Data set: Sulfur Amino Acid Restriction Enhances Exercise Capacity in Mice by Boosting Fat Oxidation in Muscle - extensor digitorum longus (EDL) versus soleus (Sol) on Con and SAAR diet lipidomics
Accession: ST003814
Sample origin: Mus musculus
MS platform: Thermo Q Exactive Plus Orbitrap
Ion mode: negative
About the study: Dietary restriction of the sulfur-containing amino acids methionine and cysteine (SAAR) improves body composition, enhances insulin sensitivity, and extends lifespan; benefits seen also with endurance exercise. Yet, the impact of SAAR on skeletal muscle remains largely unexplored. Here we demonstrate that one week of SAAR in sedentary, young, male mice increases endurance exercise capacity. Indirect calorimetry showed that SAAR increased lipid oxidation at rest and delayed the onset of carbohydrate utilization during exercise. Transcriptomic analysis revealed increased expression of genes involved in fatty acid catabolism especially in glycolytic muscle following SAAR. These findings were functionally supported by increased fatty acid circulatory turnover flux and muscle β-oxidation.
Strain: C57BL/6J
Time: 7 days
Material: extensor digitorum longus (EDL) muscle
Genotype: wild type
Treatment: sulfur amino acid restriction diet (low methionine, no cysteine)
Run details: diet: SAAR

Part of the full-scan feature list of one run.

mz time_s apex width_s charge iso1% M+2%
491.317 625 4.5e4 24 - - -
492.319 625 2.9e4 17 - - -
554.312 625 2.5e4 7 - - -
554.284 625 2.0e4 24 - - -
753.673 625 1.8e4 14 - - -
379.156 627 2.9e4 102 - - -
271.082 627 1.8e4 11 - - -
341.270 628 1.1e5 20 - - -
749.597 628 4.7e4 11 1 62 -
423.222 628 2.3e4 49 - - -
223.020 628 2.2e4 47 - - -
203.108 628 2.0e4 27 - - -
387.166 628 1.9e4 20 - - -
343.213 628 1.9e4 46 - - -
263.852 628 1.9e4 23 - - -
232.975 628 1.4e4 7 - - -
773.641 629 9.8e4 19 1 69 -
361.236 629 6.8e4 11 - - -
873.603 629 2.5e4 6 - - -
308.259 629 2.5e4 9 - - -
433.332 629 2.3e4 7 - - -
315.233 629 2.1e4 19 - - -
339.233 631 5.8e4 10 - - -
301.145 631 3.0e4 69 - - -
701.604 631 2.3e4 13 - - -
854.518 631 2.3e4 20 - - -
459.327 631 2.2e4 23 - - -
389.291 631 1.5e4 9 - - -
729.179 632 1.0e5 9 1 59 44
224.028 632 5.6e4 10 - - -
790.176 632 5.2e4 9 1 74 -
314.078 632 4.7e4 9 - - -
315.075 632 4.3e4 9 - - -
225.025 632 4.0e4 10 - - -
387.098 632 4.0e4 10 - - -
743.192 632 3.2e4 7 1 74 -
479.255 632 2.4e4 47 - - -
367.285 632 2.3e4 53 - - -
342.273 632 2.3e4 19 - - -
423.112 632 2.2e4 41 - - -
